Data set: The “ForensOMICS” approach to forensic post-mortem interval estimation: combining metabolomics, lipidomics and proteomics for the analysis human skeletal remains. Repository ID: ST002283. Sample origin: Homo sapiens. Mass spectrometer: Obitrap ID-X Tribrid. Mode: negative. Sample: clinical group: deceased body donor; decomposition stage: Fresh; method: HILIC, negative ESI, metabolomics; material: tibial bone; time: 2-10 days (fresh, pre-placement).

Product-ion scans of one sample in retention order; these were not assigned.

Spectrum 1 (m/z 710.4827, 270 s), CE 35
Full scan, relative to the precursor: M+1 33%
693.8183, 100 | 517.8041, 96 | 87.1100, 91 | 613.3295, 83 | 101.9206, 76 | 175.2113, 75

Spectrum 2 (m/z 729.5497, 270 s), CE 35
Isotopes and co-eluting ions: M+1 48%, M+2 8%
563.6970, 100 | 124.8453, 93 | 365.2755, 92 | 371.3446, 91 | 147.8707, 90 | 137.1334, 74 | 136.0918, 72

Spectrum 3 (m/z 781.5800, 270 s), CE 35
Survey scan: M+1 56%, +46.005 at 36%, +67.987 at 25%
158.9746, 100 | 111.0808, 83 | 100.9329, 71 | 255.2319, 68 | 295.2257, 67 | 115.9199, 58 | 485.3458, 49 | 525.3397, 39 | 550.8990, 32 | 330.1009, 31 | 494.5619, 28 | 300.0470, 27 | 705.5596, 27 | 281.2872, 26 | 303.2447, 26 | 173.0811, 25 | 125.0966, 25 | 170.8650, 21

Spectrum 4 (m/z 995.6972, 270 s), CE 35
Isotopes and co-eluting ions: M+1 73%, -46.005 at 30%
255.2318, 100 | 602.9208, 87 | 568.7545, 86 | 677.8763, 80 | 652.9530, 73 | 355.7306, 70 | 137.1587, 61 | 117.9844, 53 | 107.9266, 53 | 120.1367, 52 | 100.9328, 45 | 101.9831, 44

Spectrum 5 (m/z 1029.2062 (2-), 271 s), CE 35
173.4084, 100 | 875.1546, 13 | 1014.5995, 11 | 1207.7651, 10 | 1736.5343, 10 | 362.8076, 10 | 404.2715, 10 | 241.7078, 9 | 1274.5532, 9 | 191.5253, 9 | 207.1387, 9 | 182.9805, 7 | 157.1151, 7

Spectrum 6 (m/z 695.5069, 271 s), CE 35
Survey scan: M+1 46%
281.2475, 100 | 592.7349, 59 | 456.1442, 55 | 197.7986, 54

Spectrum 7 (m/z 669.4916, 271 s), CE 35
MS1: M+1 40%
173.4093, 100 | 147.3095, 64 | 147.3192, 37 | 255.2317, 30 | 173.4001, 28 | 147.3000, 25 | 293.4192, 20 | 147.3559, 18 | 89.5087, 17 | 420.5728, 17 | 128.9442, 17 | 147.3296, 17 | 207.8870, 16 | 147.2822, 16 | 147.3461, 16 | 318.5525, 16 | 187.3776, 16 | 107.7971, 16

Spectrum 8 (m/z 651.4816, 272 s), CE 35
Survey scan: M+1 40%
125.0967, 100 | 387.2389, 64 | 534.7895, 48 | 327.9183, 45 | 485.4652, 45 | 254.9638, 43 | 112.0234, 40 | 210.9669, 39

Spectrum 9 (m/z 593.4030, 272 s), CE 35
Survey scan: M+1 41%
81.8858, 100 | 304.9112, 90 | 150.9739, 88 | 261.2676, 86 | 247.9174, 83 | 286.9205, 82 | 288.2801, 80 | 92.0563, 79

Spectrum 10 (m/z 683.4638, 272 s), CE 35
506.3199, 100 | 505.3175, 83 | 638.4174, 67 | 112.9847, 56 | 314.1071, 39 | 136.9224, 35 | 80.9328, 34

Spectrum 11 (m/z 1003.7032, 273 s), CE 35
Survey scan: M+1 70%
293.2104, 100 | 313.7617, 93 | 295.2269, 79 | 629.9464, 78 | 648.5649, 77 | 367.1306, 76 | 295.9889, 68 | 212.1028, 65 | 154.1976, 60 | 116.1543, 53

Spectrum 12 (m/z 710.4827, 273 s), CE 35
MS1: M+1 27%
160.9318, 100 | 379.0952, 96 | 84.9186, 91 | 417.1489, 87 | 613.1682, 86 | 180.7980, 85 | 145.9277, 83

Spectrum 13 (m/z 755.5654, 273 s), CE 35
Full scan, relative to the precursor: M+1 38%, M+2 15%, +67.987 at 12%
577.3578, 100 | 487.2135, 99 | 480.3312, 93 | 257.2108, 91 | 239.0901, 91 | 253.1917, 81 | 162.8524, 72 | 145.1614, 70 | 162.1808, 66 | 129.8832, 65

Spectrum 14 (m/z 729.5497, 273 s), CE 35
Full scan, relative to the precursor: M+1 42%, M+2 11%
255.2327, 100 | 689.0262, 61 | 386.7363, 59 | 140.1073, 58 | 195.7930, 56 | 641.1265, 54 | 257.2218, 51 | 555.5670, 51 | 407.1984, 50 | 96.0179, 50 | 727.8185, 49

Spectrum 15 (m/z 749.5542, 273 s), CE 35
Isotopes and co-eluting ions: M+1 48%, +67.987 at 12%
749.5522, 100 | 255.2317, 33 | 125.0965, 31 | 113.0234, 29 | 511.3276, 29 | 283.2632, 27 | 510.2526, 22 | 438.8372, 22 | 595.5803, 21 | 130.9054, 15 | 97.0652, 15 | 100.9006, 11 | 101.8978, 11

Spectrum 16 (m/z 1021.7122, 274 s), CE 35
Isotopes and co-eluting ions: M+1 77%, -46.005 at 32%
968.5433, 100 | 281.2460, 98 | 1007.5928, 73 | 941.6910, 72 | 294.2844, 69 | 435.8904, 64 | 148.9922, 62 | 197.2060, 59 | 138.9155, 57 | 150.0526, 56 | 159.1567, 54 | 136.0766, 53 | 163.1563, 53 | 138.0896, 48 | 129.8361, 45 | 113.8800, 39

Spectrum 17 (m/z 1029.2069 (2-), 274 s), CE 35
173.4102, 100 | 173.4007, 58 | 1198.4703, 19 | 1836.1904, 17 | 735.7065, 15 | 1651.6532, 15 | 1178.5195, 14 | 667.1152, 14 | 575.9974, 13 | 342.1783, 13 | 188.0847, 12 | 209.8094, 12 | 282.6809, 11 | 173.0746, 11

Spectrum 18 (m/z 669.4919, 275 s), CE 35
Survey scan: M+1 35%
255.2319, 100 | 142.8909, 60 | 196.0791, 59 | 134.9814, 58 | 555.0821, 54

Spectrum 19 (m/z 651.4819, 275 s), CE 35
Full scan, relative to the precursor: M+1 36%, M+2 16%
125.0966, 100 | 651.4756, 79 | 90.0375, 75 | 163.8664, 71 | 90.1171, 69 | 97.9346, 66

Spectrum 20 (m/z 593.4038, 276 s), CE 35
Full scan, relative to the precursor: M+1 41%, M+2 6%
104.9809, 100 | 138.9582, 95 | 74.9553, 95 | 433.0902, 93 | 217.9324, 90 | 83.9293, 90 | 308.8940, 86

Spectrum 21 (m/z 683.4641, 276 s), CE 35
506.3196, 100 | 638.4180, 66 | 112.9848, 42 | 153.1517, 25 | 296.7397, 23 | 313.9572, 22 | 450.9179, 22 | 85.8908, 22 | 81.8710, 21 | 491.2764, 21

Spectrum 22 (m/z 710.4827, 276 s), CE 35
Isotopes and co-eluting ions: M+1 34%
262.8025, 100 | 323.2954, 90 | 231.1277, 84 | 251.2394, 83 | 216.2096, 80 | 229.9272, 77

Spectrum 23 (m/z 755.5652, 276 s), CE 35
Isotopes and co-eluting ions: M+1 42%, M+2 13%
360.0075, 100 | 669.1857, 100 | 164.8955, 96 | 287.3562, 95 | 297.7080, 92 | 247.9740, 83 | 137.8905, 71 | 112.0876, 65 | 123.1128, 59 | 109.9183, 55

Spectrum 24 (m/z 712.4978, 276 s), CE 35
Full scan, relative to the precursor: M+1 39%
571.0327, 100 | 350.3053, 98 | 601.0500, 93 | 478.9559, 90 | 381.6996, 88 | 208.9543, 86 | 188.9184, 84 | 420.4479, 79

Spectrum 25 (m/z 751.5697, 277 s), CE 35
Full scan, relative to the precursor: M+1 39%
751.5687, 100 | 97.0652, 22 | 255.2319, 19 | 297.2418, 17 | 471.3326, 15 | 125.0963, 8 | 159.0651, 7 | 684.6564, 7 | 322.2471, 6 | 95.0496, 6 | 200.8855, 6 | 493.0822, 6 | 156.0462, 5 | 187.0592, 5 | 181.1196, 5 | 140.8879, 5 | 128.9542, 4 | 102.8880, 4

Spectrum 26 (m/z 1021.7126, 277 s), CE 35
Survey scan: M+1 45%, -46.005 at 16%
293.2096, 100 | 551.2879, 89 | 413.6529, 87 | 208.0792, 84 | 286.2278, 77 | 200.9552, 75 | 193.1763, 75 | 153.0185, 73 | 131.9279, 57

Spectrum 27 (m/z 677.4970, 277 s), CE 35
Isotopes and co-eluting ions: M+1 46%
552.3104, 100 | 318.7464, 95 | 264.0912, 93 | 248.9801, 90 | 274.3426, 76 | 250.7737, 75

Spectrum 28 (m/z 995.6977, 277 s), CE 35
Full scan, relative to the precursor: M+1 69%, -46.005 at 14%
673.9802, 100 | 691.4829, 91 | 786.9608, 89 | 677.3476, 87 | 672.0311, 85 | 839.5614, 84 | 890.5017, 81 | 943.4152, 79 | 910.7484, 79 | 148.1170, 73 | 108.9831, 65 | 137.1187, 56 | 99.0130, 47 | 106.0605, 43

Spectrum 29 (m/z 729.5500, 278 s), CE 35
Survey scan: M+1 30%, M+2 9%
173.4037, 100 | 173.4131, 20 | 246.9586, 9 | 254.5853, 8 | 112.2700, 7 | 591.1422, 7 | 128.2199, 7

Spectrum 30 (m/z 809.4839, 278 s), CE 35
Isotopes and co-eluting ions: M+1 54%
158.9746, 100 | 100.9329, 99 | 115.9201, 43 | 325.2182, 26 | 763.4225, 25 | 252.0767, 21 | 174.0381, 19 | 111.8453, 13 | 114.9128, 13 | 101.0945, 12 | 111.0254, 12

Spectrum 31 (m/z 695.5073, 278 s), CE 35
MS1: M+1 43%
281.2469, 100 | 372.7253, 38 | 113.9740, 36 | 350.9307, 36 | 406.0172, 35

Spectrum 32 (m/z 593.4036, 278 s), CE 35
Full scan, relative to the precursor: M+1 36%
90.9714, 100 | 350.4321, 98 | 89.0700, 96 | 394.4586, 88 | 173.0637, 86 | 176.8090, 86 | 313.8472, 85

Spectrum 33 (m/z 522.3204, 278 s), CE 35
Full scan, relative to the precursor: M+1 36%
173.4112, 100 | 173.4015, 96 | 125.5232, 24 | 115.6792, 22 | 507.9543, 21 | 89.9042, 20 | 100.6022, 19

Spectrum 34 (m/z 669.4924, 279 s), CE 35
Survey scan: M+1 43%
86.0883, 100 | 107.1318, 98 | 183.2030, 94 | 266.9483, 92 | 114.1122, 88

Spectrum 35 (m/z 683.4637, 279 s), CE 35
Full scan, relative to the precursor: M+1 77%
505.3184, 100 | 637.4150, 62 | 158.9744, 18 | 427.9211, 11 | 548.1329, 11 | 106.9186, 10 | 158.7984, 10 | 272.1327, 10

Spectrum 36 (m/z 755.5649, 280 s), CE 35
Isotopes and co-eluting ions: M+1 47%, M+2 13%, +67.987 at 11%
358.9004, 100 | 158.9746, 89 | 755.5615, 87 | 281.2465, 87 | 496.7701, 85 | 149.1422, 72 | 141.0274, 65 | 127.1203, 62 | 100.9330, 53 | 114.1428, 49 | 98.1038, 46 | 98.1100, 46 | 86.0268, 39 | 91.0361, 39 | 93.9338, 38

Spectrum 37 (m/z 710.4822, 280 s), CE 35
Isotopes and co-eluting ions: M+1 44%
495.4989, 100 | 155.9492, 94 | 558.0056, 86 | 109.0707, 82 | 107.0067, 81 | 105.9755, 79 | 89.0671, 77

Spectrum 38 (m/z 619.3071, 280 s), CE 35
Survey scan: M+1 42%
158.9749, 100 | 100.9330, 67 | 115.9203, 45 | 150.1014, 29 | 153.0126, 28 | 235.2201, 25 | 438.3250, 25 | 240.0002, 24 | 227.0624, 23 | 200.1876, 23 | 88.0093, 22 | 150.0186, 22

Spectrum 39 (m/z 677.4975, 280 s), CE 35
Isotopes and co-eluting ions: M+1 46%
189.0292, 100 | 605.1930, 87 | 628.5560, 85 | 344.3391, 84 | 408.3766, 83 | 448.1229, 78 | 461.2280, 75 | 98.0064, 68

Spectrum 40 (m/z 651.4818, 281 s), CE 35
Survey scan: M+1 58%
173.4087, 100 | 147.3086, 46 | 147.3174, 24 | 147.3276, 21 | 147.2989, 20 | 134.0493, 16 | 238.0199, 15 | 147.3374, 14 | 147.2896, 13 | 124.7128, 13 | 131.5498, 13 | 134.5372, 12

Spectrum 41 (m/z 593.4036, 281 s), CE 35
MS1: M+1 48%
173.4104, 100 | 173.4010, 66 | 410.6901, 16 | 74.2068, 15 | 120.7885, 13 | 176.5651, 13 | 74.8572, 12 | 126.9524, 12 | 192.6289, 12 | 222.3714, 12 | 134.9914, 11

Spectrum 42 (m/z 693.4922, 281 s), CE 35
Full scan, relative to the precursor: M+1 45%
281.2466, 100 | 647.5281, 58 | 388.7697, 43 | 279.2318, 43 | 301.0084, 39

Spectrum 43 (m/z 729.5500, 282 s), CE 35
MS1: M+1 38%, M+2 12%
107.0976, 100 | 603.9402, 97 | 486.5348, 92 | 498.2785, 91 | 564.0367, 87 | 544.7192, 86 | 112.1307, 85 | 460.4054, 76

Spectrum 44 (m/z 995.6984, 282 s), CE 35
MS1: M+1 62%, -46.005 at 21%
388.2835, 100 | 698.7239, 99 | 475.9050, 96 | 546.0503, 85 | 350.9874, 79 | 162.8757, 71 | 143.9291, 56 | 102.8982, 44 | 101.1138, 39 | 100.9241, 38

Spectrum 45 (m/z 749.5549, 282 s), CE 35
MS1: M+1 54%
749.5543, 100 | 281.2475, 13 | 255.2317, 12 | 499.3628, 12 | 640.7004, 11 | 97.0650, 10 | 335.7843, 10 | 595.1760, 10 | 232.0283, 9 | 354.7306, 9 | 511.3269, 9 | 311.9951, 9 | 144.9592, 8 | 175.8116, 8 | 170.8096, 8 | 131.9850, 7 | 108.0051, 5 | 84.9780, 4

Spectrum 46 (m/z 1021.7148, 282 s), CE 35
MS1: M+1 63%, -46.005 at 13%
293.2104, 100 | 295.2263, 88 | 281.2473, 76 | 427.8162, 57 | 212.9088, 54 | 550.3796, 54 | 506.7449, 54 | 189.9019, 53 | 225.0057, 51 | 190.9954, 50 | 160.0159, 42 | 135.0582, 42 | 117.9218, 37 | 135.0773, 34

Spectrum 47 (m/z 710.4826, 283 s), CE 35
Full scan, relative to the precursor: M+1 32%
574.2959, 100 | 603.7722, 92 | 119.8642, 88 | 309.1561, 87 | 386.9294, 85 | 134.9714, 84 | 103.9770, 80 | 156.0138, 79 | 89.0838, 76 | 128.9661, 73

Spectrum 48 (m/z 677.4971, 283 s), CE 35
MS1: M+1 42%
484.8441, 100 | 261.8301, 77 | 142.1438, 73 | 148.8086, 71

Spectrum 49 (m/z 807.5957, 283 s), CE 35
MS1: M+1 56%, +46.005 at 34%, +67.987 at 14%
295.2260, 100 | 100.9329, 70 | 158.9743, 65 | 111.0808, 60 | 281.2468, 53 | 125.0965, 43 | 525.3409, 38 | 629.5200, 36 | 115.9201, 32 | 511.3612, 31 | 761.4246, 30 | 502.7204, 21 | 261.2251, 20 | 263.9166, 18 | 155.1676, 15 | 100.0780, 11 | 107.0378, 11 | 90.9395, 9

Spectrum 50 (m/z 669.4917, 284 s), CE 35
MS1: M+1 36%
184.0465, 100 | 625.3987, 94 | 474.4442, 93 | 250.7395, 88 | 461.7813, 88 | 503.0241, 87 | 106.8771, 87 | 199.1881, 84 | 420.7874, 81 | 87.9159, 78 | 139.1536, 77

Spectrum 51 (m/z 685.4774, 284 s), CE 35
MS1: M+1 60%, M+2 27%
639.4160, 100 | 112.9848, 77 | 507.3197, 63 | 553.9675, 55 | 505.3215, 53 | 239.8752, 50 | 604.9830, 49 | 584.6421, 49 | 403.2218, 46 | 86.0576, 41 | 131.9980, 40

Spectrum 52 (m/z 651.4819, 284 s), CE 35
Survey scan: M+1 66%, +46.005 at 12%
174.9553, 100 | 306.6987, 71 | 198.2286, 70 | 89.0255, 69 | 96.8988, 66 | 459.2251, 64 | 81.9179, 64 | 156.9754, 63 | 389.8688, 61 | 161.8049, 59 | 88.0568, 58 | 279.0447, 58

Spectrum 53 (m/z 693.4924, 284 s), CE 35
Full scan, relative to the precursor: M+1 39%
227.2002, 100 | 279.2319, 94 | 184.1387, 83 | 577.5357, 79 | 516.9267, 75 | 265.3323, 73 | 139.9003, 65

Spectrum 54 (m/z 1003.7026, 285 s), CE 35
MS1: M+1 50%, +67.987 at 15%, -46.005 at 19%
878.1884, 100 | 441.6528, 97 | 769.7763, 96 | 736.3366, 93 | 537.7955, 89 | 279.2285, 89 | 287.7150, 87 | 128.1629, 58

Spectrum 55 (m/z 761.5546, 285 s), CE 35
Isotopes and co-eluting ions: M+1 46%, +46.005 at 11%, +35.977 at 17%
761.5540, 100 | 701.5208, 17 | 253.2164, 15 | 591.8406, 13 | 583.2941, 13 | 523.6132, 12 | 515.5870, 11 | 212.9860, 11 | 173.8778, 10 | 155.0615, 10 | 179.1067, 9 | 142.9190, 9 | 101.9698, 6 | 94.1155, 6

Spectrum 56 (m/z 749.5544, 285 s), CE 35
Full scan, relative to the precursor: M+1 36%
749.5543, 100 | 255.2310, 10 | 501.5120, 10 | 456.1850, 9 | 441.3987, 8 | 332.3296, 8 | 217.1481, 8 | 112.9301, 5 | 126.0366, 5 | 112.9728, 5 | 97.0652, 5 | 91.9064, 4 | 89.9345, 4 | 94.8913, 4

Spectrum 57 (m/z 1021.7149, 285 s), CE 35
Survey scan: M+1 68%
295.2258, 100 | 293.2102, 80 | 281.2467, 78 | 640.9377, 51 | 446.7952, 51 | 855.3256, 49 | 297.2416, 48 | 500.4155, 47 | 372.4262, 44 | 562.5087, 43 | 248.2678, 42 | 332.2292, 40 | 315.3922, 39 | 222.8149, 37 | 116.8638, 24

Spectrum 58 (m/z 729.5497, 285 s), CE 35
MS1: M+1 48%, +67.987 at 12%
82.0400, 100 | 367.2643, 95 | 118.9514, 92 | 118.0785, 84

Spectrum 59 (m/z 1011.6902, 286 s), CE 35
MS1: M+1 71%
255.2317, 100 | 702.3109, 98 | 468.9905, 97 | 499.4463, 88 | 399.3633, 82 | 385.7910, 79 | 390.8000, 78 | 334.8380, 77 | 368.2412, 76 | 214.7586, 76 | 167.0005, 75 | 109.0489, 52

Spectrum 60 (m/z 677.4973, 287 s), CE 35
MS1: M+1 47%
220.0773, 100 | 632.1450, 94 | 165.0125, 91 | 231.1904, 85 | 546.8389, 85 | 646.1685, 84 | 625.0939, 80

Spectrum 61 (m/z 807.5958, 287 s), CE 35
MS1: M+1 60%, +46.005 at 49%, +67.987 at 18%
295.2258, 100 | 111.0808, 85 | 281.2473, 83 | 511.3617, 73 | 125.0965, 71 | 173.0809, 70 | 761.4224, 66 | 158.9744, 60 | 100.9331, 56 | 629.5187, 51 | 525.3419, 47 | 247.1173, 42 | 297.2430, 37 | 282.2492, 36 | 791.2572, 31 | 385.4541, 27 | 187.0967, 25 | 164.0597, 24

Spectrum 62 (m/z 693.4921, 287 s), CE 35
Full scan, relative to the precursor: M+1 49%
647.5285, 100 | 132.8569, 62 | 80.9222, 47 | 519.7162, 44 | 107.9943, 40

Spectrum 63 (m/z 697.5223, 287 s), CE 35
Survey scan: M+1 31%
293.1742, 100 | 84.0083, 84 | 405.1620, 79 | 697.5289, 79 | 225.2451, 73 | 196.1051, 73 | 281.2475, 69 | 223.9818, 65

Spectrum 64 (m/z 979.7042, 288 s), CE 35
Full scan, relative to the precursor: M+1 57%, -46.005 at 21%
391.2390, 100 | 973.0901, 98 | 901.0728, 95 | 357.3293, 94 | 352.9665, 85 | 293.2096, 84 | 152.1199, 73 | 176.8161, 69 | 143.9650, 62

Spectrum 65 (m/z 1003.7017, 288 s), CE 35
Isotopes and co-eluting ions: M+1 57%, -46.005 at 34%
173.4109, 100 | 173.4011, 93 | 388.4139, 15 | 287.5802, 14 | 346.6157, 14 | 191.9770, 12 | 125.5207, 11 | 135.6294, 10 | 112.5285, 9 | 102.7443, 8 | 99.3786, 7

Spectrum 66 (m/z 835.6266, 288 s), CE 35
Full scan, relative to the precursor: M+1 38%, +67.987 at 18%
835.6260, 100 | 789.5902, 40 | 281.2474, 24 | 255.2317, 22 | 776.6580, 20 | 297.1142, 19 | 297.2420, 19 | 645.4662, 17 | 384.3072, 17 | 259.8994, 17 | 188.0535, 15 | 202.2583, 15 | 148.9938, 14 | 111.9133, 14 | 118.9436, 10

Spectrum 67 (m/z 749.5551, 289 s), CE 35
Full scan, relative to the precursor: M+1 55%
749.5543, 100 | 281.2478, 23 | 724.1807, 14 | 637.7678, 14 | 255.2313, 13 | 404.1349, 13 | 575.7084, 12 | 226.0358, 12 | 125.0964, 11 | 151.1429, 11 | 241.1431, 11 | 127.9707, 10 | 84.0995, 6

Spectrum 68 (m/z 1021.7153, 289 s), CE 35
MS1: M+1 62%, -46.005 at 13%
293.2111, 100 | 295.2266, 76 | 471.7202, 44 | 281.2470, 44 | 287.1887, 39 | 217.8081, 39 | 183.8851, 38 | 400.9619, 37 | 186.7729, 36 | 118.9063, 34 | 167.1805, 32 | 114.8517, 30 | 128.0026, 25 | 104.8880, 21

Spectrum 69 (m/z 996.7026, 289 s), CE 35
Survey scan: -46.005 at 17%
804.3511, 100 | 676.6382, 94 | 358.9510, 91 | 240.2550, 87 | 482.1669, 82 | 219.1081, 77 | 162.1206, 67 | 126.0868, 55

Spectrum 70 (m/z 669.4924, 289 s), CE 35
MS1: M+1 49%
176.1121, 100 | 233.1640, 99 | 261.9940, 98 | 138.1656, 85 | 227.2101, 85 | 197.1435, 79

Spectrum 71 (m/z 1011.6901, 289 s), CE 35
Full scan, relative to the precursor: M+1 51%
255.2320, 100 | 448.2114, 96 | 421.7088, 81 | 344.8795, 76 | 824.0949, 75 | 148.0805, 72 | 383.2739, 71 | 304.3761, 70 | 210.9072, 69 | 471.5074, 68 | 246.2569, 66 | 175.9460, 64 | 223.9318, 63 | 114.9065, 59

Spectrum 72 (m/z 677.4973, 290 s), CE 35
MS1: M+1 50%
384.8993, 100 | 269.7112, 95 | 252.2077, 94 | 500.0221, 94 | 489.9403, 89

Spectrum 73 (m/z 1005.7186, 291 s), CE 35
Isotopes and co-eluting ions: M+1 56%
610.7850, 100 | 721.7783, 92 | 340.8531, 74 | 97.9989, 43

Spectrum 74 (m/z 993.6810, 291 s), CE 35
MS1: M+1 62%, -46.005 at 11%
255.2311, 100 | 644.1726, 94 | 953.1988, 93 | 245.0416, 85 | 135.9584, 63 | 147.1123, 62 | 126.9728, 62
